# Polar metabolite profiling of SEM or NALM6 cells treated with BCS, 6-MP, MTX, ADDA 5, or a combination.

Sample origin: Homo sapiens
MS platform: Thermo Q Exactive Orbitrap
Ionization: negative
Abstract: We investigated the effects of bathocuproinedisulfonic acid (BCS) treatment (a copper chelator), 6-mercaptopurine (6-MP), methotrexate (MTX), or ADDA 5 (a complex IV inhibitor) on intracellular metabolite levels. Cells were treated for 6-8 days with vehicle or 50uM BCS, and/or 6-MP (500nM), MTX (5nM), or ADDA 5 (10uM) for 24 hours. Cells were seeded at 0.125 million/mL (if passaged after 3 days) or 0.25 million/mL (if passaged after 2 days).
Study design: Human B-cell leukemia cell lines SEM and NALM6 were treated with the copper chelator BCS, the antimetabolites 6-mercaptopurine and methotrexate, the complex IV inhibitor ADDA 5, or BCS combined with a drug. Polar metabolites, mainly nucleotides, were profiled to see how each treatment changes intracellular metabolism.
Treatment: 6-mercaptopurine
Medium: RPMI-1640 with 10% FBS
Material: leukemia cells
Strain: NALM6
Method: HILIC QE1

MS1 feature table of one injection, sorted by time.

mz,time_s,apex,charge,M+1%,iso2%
275.022,588,3.6e6,1,7,-
395.028,588,3.6e6,1,14,4
423.023,588,3.3e6,-,-,-
257.982,588,3.2e6,1,10,17
362.006,588,3.2e6,-,-,-
392.017,588,3.2e6,-,-,-
345.058,588,3.1e6,1,11,4
407.028,588,2.8e6,-,-,-
302.052,588,2.7e6,-,-,-
333.028,588,2.5e6,1,11,-
318.016,588,2.5e6,-,-,-
243.063,588,2.4e6,1,11,-
425.039,588,2.1e6,-,-,-
351.038,588,2.0e6,1,10,-
348.026,588,1.8e6,-,-,-
227.961,588,1.7e6,1,9,-
368.009,588,1.6e6,-,-,-
376.021,588,1.6e6,-,-,-
161.046,588,1.5e6,-,-,-
465.089,588,1.2e6,-,-,-
247.027,588,1.2e6,-,-,-
335.017,588,1.1e6,-,-,-
361.023,588,1.0e6,-,-,-
294.084,588,1.0e6,-,-,-
391.033,588,1.0e6,-,-,-
381.982,588,9.7e5,-,-,-
255.234,588,9.2e5,-,-,-
394.032,588,8.6e5,-,-,-
365.084,588,8.6e5,-,-,-
242.055,588,8.3e5,-,-,-
379.966,588,8.3e5,-,-,-
409.044,588,8.2e5,-,-,-
382.966,588,8.1e5,-,-,-
274.026,588,7.9e5,-,-,-
321.027,588,6.3e5,-,-,-
335.074,588,6.2e5,-,-,-
366.068,588,6.1e5,-,-,-
364.992,588,5.9e5,-,-,-
172.958,588,5.8e5,-,-,-
332.032,588,5.7e5,-,-,-
291.084,588,5.7e5,-,-,-
350.042,588,5.3e5,-,-,-
305.033,588,5.2e5,-,-,-
293.176,588,5.2e5,-,-,-
320.063,588,4.9e5,-,-,-
580.957,588,4.8e5,-,-,-
125.024,588,4.8e5,-,-,-
277.057,588,4.3e5,-,-,-
409.100,588,4.3e5,-,-,-
291.017,588,3.8e5,-,-,-
480.983,588,3.8e5,-,-,-
365.018,588,3.8e5,-,-,-
367.053,588,3.7e5,-,-,-
174.947,588,3.7e5,-,-,-
283.265,588,3.7e5,-,-,-
139.051,588,3.7e5,-,-,-
365.037,588,3.7e5,-,-,-
273.073,591,3.7e6,-,-,-
243.063,591,1.4e6,-,-,-
242.055,591,8.7e5,-,-,-
227.961,591,8.5e5,-,-,-
255.233,591,7.7e5,-,-,-
192.052,591,6.6e5,-,-,-
294.084,591,4.7e5,-,-,-
322.981,591,4.1e5,1,10,-
283.265,591,3.9e5,-,-,-
174.017,593,1.4e6,-,-,-
88.988,593,1.2e6,-,-,-
129.031,593,5.9e5,-,-,-
83.014,593,4.5e5,-,-,-
94.981,595,5.8e6,-,-,-
170.994,595,2.7e6,-,-,-
177.004,595,1.8e6,-,-,-
302.052,595,1.5e6,-,-,-
209.031,595,5.2e5,-,-,-
164.028,595,4.1e5,-,-,-
127.004,603,5.6e6,-,-,-
306.986,603,4.7e6,1,12,7
392.016,603,4.0e6,-,-,-
407.028,603,3.1e6,1,12,3
106.996,603,2.9e6,-,-,-
349.022,603,2.7e6,-,-,-
351.038,603,2.4e6,1,15,-
123.999,603,2.1e6,-,-,-
379.033,603,2.1e6,1,18,-
183.971,603,1.9e6,-,-,-
307.048,603,1.8e6,1,11,-
279.053,603,1.4e6,1,12,11
335.074,603,1.4e6,1,12,2
335.017,603,1.4e6,1,14,-
302.052,603,1.3e6,-,-,-
381.982,603,1.2e6,1,12,9
335.976,603,1.2e6,1,13,2
227.961,603,1.2e6,-,-,-
379.966,603,1.1e6,1,17,-
338.074,603,1.0e6,1,17,-
255.233,603,9.6e5,1,18,-
155.993,603,9.6e5,-,-,-
266.088,603,9.5e5,1,17,-
406.032,603,8.8e5,-,-,-
